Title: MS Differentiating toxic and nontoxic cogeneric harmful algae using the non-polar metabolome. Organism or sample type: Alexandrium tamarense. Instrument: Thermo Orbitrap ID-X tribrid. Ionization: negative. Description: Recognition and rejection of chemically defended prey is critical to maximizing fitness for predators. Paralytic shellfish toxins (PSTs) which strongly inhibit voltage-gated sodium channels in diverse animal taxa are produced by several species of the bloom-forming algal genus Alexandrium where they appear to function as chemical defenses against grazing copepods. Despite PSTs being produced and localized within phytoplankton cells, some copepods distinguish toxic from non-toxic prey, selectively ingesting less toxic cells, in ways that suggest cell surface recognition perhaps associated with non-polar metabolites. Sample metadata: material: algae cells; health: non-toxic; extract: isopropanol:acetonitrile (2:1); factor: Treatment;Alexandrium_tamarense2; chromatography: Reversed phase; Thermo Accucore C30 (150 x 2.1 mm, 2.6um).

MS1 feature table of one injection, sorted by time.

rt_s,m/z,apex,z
247,714.532,7.4e5,1
247,197.808,4.7e5,-
247,199.805,2.5e5,-
247,745.526,2.5e5,1
247,516.428,2.5e5,1
247,873.537,2.0e5,1
247,1213.903,1.9e5,1
247,704.628,1.7e5,-
248,707.489,2.4e5,-
248,971.503,2.2e5,1
248,173.436,2.1e5,-
248,551.470,1.8e5,-
248,827.547,1.8e5,-
248,720.623,1.5e5,-
248,553.428,1.4e5,-
248,586.484,8.4e5,1
248,824.553,6.9e5,1
248,721.461,3.5e5,1
248,751.496,2.8e5,-
248,1010.595,2.1e5,-
248,817.657,2.1e5,-
249,1571.055,3.3e5,1
249,623.598,3.0e5,1
249,1059.592,3.0e5,1
249,703.624,2.9e5,-
249,1509.029,1.7e5,1
249,723.662,2.5e5,1
249,749.630,2.3e5,-
249,760.521,1.6e5,-
250,825.546,6.3e5,1
250,702.531,5.4e5,1
250,858.610,4.4e5,1
250,551.542,4.2e5,-
250,1009.555,3.1e5,1
250,776.532,3.0e5,1
250,889.549,3.0e5,1
250,845.467,2.7e5,1
250,1597.071,2.5e5,1
250,622.460,2.1e5,1
250,721.671,1.7e5,-
250,999.534,1.7e5,1
250,793.657,1.5e5,-
250,664.516,1.5e5,1
250,737.630,1.4e5,-
250,1600.077,3.0e5,1
250,887.518,2.7e5,1
250,812.509,2.6e5,1
250,762.508,2.3e5,1
250,936.515,1.7e5,1
250,810.530,1.5e5,-
250,700.477,1.5e5,-
250,599.433,1.5e5,-
250,746.467,1.4e5,-
251,788.524,5.6e5,1
251,890.525,4.7e5,1
252,749.666,1.5e5,-
252,847.558,4.7e5,1
252,870.593,2.9e5,1
252,673.449,1.7e5,-
253,838.569,4.1e5,1
253,849.585,2.0e5,-
253,804.509,1.7e5,-
253,758.519,1.5e5,-
253,610.460,5.5e5,1
253,700.484,4.3e5,-
253,734.467,4.1e5,1
253,816.576,3.6e5,-
253,662.476,2.7e5,1
253,724.573,1.8e5,1
254,771.518,2.4e5,1
254,908.611,1.9e5,1
254,813.490,1.4e5,-
254,945.577,4.8e5,1
254,657.473,3.3e5,1
254,601.468,2.1e5,1
254,649.468,1.7e5,-
254,637.479,1.7e5,-
254,1231.716,1.5e5,-
254,692.664,1.5e5,-
254,553.483,1.5e5,-
255,495.443,7.1e5,1
255,917.544,5.5e5,1
255,495.454,3.9e5,1
255,758.579,1.9e5,-
255,1189.902,1.4e5,-
255,271.171,1.4e5,-
255,465.432,6.1e5,1
255,767.531,2.5e5,1
255,779.604,2.1e5,1
255,425.400,1.7e5,-
255,789.511,1.7e5,-
255,846.610,1.7e5,1
256,787.514,5.7e5,-
256,821.467,5.0e5,1
256,623.536,4.7e5,1
256,631.458,3.7e5,1
256,679.615,2.2e5,-
256,969.524,1.7e5,1
256,761.517,1.7e5,-
256,1293.951,1.7e5,1
